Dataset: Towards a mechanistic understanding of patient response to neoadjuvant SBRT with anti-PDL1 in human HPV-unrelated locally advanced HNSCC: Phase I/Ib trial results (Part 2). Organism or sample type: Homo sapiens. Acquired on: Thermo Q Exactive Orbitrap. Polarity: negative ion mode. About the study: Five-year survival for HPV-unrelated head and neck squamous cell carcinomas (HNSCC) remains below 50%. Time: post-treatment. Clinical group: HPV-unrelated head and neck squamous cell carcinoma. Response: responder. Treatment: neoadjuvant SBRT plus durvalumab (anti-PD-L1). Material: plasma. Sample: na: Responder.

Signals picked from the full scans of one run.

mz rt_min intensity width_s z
85.003 1.66 2.5e5 48 1
174.955 1.68 2.4e6 23 1
188.971 1.68 9.3e5 40 1
146.960 1.68 6.4e5 41 1
121.028 1.73 9.0e5 2 1
353.122 1.73 4.9e5 1 -
217.107 1.73 3.3e5 2 -
271.070 1.73 2.8e5 1 -
331.140 1.73 1.4e7 2 1
203.082 1.73 8.7e6 1 1
83.049 1.73 2.5e6 2 -
83.024 1.73 2.2e6 62 1
261.134 1.73 1.8e6 2 1
212.002 1.73 1.4e6 1 -
215.128 1.73 9.1e5 2 1
81.033 1.73 6.7e5 2 -
165.065 1.73 6.5e5 1 -
109.039 1.73 4.8e5 31 -
229.108 1.73 4.6e5 1 -
435.213 1.73 4.4e5 1 -
172.991 1.73 3.6e5 1 -
257.139 1.73 3.2e5 2 -
145.049 1.73 3.1e5 1 -
298.807 1.73 3.0e5 54 -
457.195 1.73 2.5e5 1 -
124.050 1.73 2.5e5 13 -
100.932 1.73 2.4e5 1 -
245.102 1.73 2.2e5 2 -
359.171 1.74 3.0e7 2 1
463.255 1.74 5.1e6 1 1
224.061 1.74 1.2e6 1 -
179.056 1.74 9.2e5 1 1
381.153 1.74 9.2e5 2 1
309.101 1.74 7.4e5 2 1
238.077 1.74 6.1e5 1 2
127.039 1.74 4.2e5 2 -
541.265 1.74 3.2e5 1 1
243.123 1.74 2.4e5 2 -
179.081 1.74 1.6e6 2 2
263.628 1.74 1.3e6 2 2
312.823 1.74 5.9e5 55 -
173.117 1.74 4.3e5 2 -
214.144 1.74 3.6e5 1 -
256.155 1.74 3.1e5 2 -
311.666 1.74 2.5e5 1 2
528.263 1.74 2.2e5 1 -
288.620 1.74 2.2e5 2 -
187.006 1.75 3.5e7 1 1
168.988 1.75 3.0e6 1 1
212.979 1.75 1.2e6 1 -
254.622 1.75 9.6e5 1 2
171.102 1.75 8.7e5 4 -
157.086 1.75 4.8e5 2 -
229.144 1.75 4.7e5 2 -
289.165 1.75 4.2e5 2 -
270.171 1.75 3.4e5 1 -
185.074 1.75 3.0e5 1 -
178.066 1.75 2.8e5 1 -
82.028 1.75 2.7e5 59 -
91.029 1.75 2.6e5 10 -
239.092 1.75 3.0e6 1 1
255.630 1.76 1.0e6 2 2
569.885 1.76 2.4e5 1 -
383.153 1.76 2.4e5 2 -
115.075 1.77 5.0e5 2 -
299.111 1.77 2.0e6 4 1
116.927 1.77 1.8e6 51 -
289.082 1.77 4.8e5 4 1
217.017 1.77 2.3e5 2 -
231.123 1.78 2.6e8 2 1
463.255 1.78 6.0e6 2 1
471.208 1.78 2.0e6 2 1
267.100 1.78 1.7e6 2 1
485.236 1.78 1.5e6 2 1
103.013 1.78 1.0e6 6 -
81.033 1.78 4.7e5 1 -
206.942 1.78 2.9e5 12 -
361.081 1.78 1.2e6 2 1
733.333 1.78 4.9e5 1 1
547.207 1.78 4.9e5 1 1
464.301 1.78 4.0e5 2 -
375.097 1.78 3.0e5 2 1
331.049 1.78 2.4e5 2 1
202.987 1.79 6.2e5 3 -
243.123 1.79 5.6e5 2 1
221.081 1.79 3.3e5 2 -
448.306 1.79 2.9e5 1 1
217.002 1.79 2.2e5 3 -
188.971 1.79 1.4e6 4 1
159.102 1.79 2.8e5 3 -
174.955 1.80 3.2e6 3 1
146.960 1.80 4.2e5 3 -
214.144 1.80 3.2e5 1 -
239.077 1.80 5.6e6 5 1
285.083 1.80 5.4e6 5 1
367.158 1.80 1.1e6 2 1
275.054 1.80 8.3e5 6 -
173.117 1.80 7.8e5 2 1
185.117 1.80 7.3e5 2 1
299.044 1.80 6.3e5 4 -
